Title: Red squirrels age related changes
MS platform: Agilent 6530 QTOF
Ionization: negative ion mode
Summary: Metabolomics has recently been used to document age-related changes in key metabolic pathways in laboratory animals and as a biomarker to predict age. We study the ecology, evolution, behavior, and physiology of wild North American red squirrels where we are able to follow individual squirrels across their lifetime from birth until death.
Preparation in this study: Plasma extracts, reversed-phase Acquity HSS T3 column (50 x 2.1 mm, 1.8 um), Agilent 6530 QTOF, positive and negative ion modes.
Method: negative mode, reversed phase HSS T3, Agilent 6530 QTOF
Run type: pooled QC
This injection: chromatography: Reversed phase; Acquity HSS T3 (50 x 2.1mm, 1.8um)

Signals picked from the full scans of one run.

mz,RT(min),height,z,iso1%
477.249,17.32,2.4e3,1,31
221.843,17.32,1.3e3,-,-
201.889,17.32,1.3e3,-,-
365.172,17.33,1.2e3,-,-
515.268,17.34,1.2e3,1,32
213.149,17.35,2.7e3,-,-
347.184,17.36,1.8e3,1,24
217.865,17.36,1.6e3,-,-
255.079,17.37,1.7e3,-,-
498.283,17.38,1.4e3,-,-
495.260,17.39,1.6e3,-,-
497.277,17.40,1.8e3,-,-
349.202,17.41,1.4e3,-,-
298.185,17.43,3.4e3,1,30
359.172,17.44,2.9e3,-,-
177.164,17.44,1.3e3,-,-
644.309,17.47,2.4e3,1,39
375.276,17.48,1.3e3,-,-
245.092,17.49,4.4e3,1,12
141.128,17.49,1.5e3,-,-
323.110,17.49,1.5e3,-,-
523.257,17.50,2.6e3,1,35
285.207,17.52,1.5e3,-,-
391.233,17.53,1.5e3,-,-
333.207,17.55,1.9e3,-,-
329.154,17.57,1.3e3,1,21
415.233,17.57,1.5e3,1,38
361.164,17.58,1.6e3,-,-
239.166,17.58,1.4e3,-,-
388.270,17.60,4.3e3,1,24
355.210,17.62,4.1e3,-,-
345.184,17.62,1.5e3,1,23
323.198,17.63,2.5e3,1,27
412.088,17.63,1.3e3,-,-
469.227,17.65,2.7e3,-,-
242.945,17.66,1.7e3,-,-
264.983,17.67,1.4e3,-,-
533.241,17.68,2.5e3,1,35
463.234,17.69,2.2e3,1,37
511.257,17.70,3.8e3,1,39
498.289,17.70,2.2e3,1,32
269.839,17.72,1.8e3,-,-
229.145,17.73,2.5e3,-,-
233.861,17.73,1.5e3,-,-
309.171,17.77,3.8e3,1,30
205.839,17.77,4.7e3,-,-
221.946,17.77,2.6e3,-,-
491.228,17.78,1.8e3,1,30
249.151,17.79,2.2e3,-,-
563.250,17.80,1.5e3,1,38
271.835,17.80,1.5e3,-,-
331.192,17.80,1.4e3,-,-
215.869,17.82,2.0e3,-,-
351.218,17.82,2.0e3,1,26
243.161,17.82,1.9e3,-,-
293.176,17.83,4.9e3,1,23
493.247,17.83,1.9e3,1,43
265.144,17.83,1.5e3,-,-
125.873,17.84,1.3e3,-,-
335.221,17.85,1.2e3,-,-
514.283,17.86,2.0e3,1,40
134.892,17.86,1.9e3,-,-
491.301,17.87,5.0e3,1,34
333.207,17.87,1.9e3,-,-
242.946,17.87,1.8e3,-,-
653.353,17.88,3.0e3,1,35
146.941,17.89,1.3e3,-,-
495.260,17.91,4.7e3,-,-
267.848,17.91,1.4e3,-,-
329.233,17.92,1.6e3,-,-
221.843,17.92,1.2e3,-,-
221.948,17.93,2.7e3,-,-
559.219,17.94,5.4e3,1,35
233.121,17.95,2.7e3,-,-
511.260,17.96,2.1e3,-,-
403.251,17.97,1.7e3,1,38
342.211,17.97,1.5e3,-,-
349.203,17.97,1.3e3,-,-
627.375,17.99,2.5e3,1,47
541.334,18.02,6.2e3,1,38
531.308,18.02,1.9e3,1,36
513.271,18.06,2.4e3,1,31
350.106,18.07,1.7e3,-,-
242.950,18.07,1.2e3,-,-
564.339,18.11,2.3e3,1,34
674.313,18.11,1.6e3,1,35
349.202,18.12,1.3e3,1,34
243.160,18.12,5.5e3,1,15
259.191,18.12,2.4e3,1,23
673.307,18.13,3.9e3,-,-
327.217,18.13,2.5e3,1,28
655.298,18.13,1.2e3,1,52
219.848,18.15,1.8e3,-,-
233.862,18.15,1.6e3,-,-
146.937,18.15,1.4e3,-,-
257.176,18.16,3.3e3,1,20
271.833,18.16,1.5e3,-,-
217.866,18.16,1.4e3,-,-
279.867,18.17,1.5e3,-,-
329.233,18.17,1.5e3,1,28
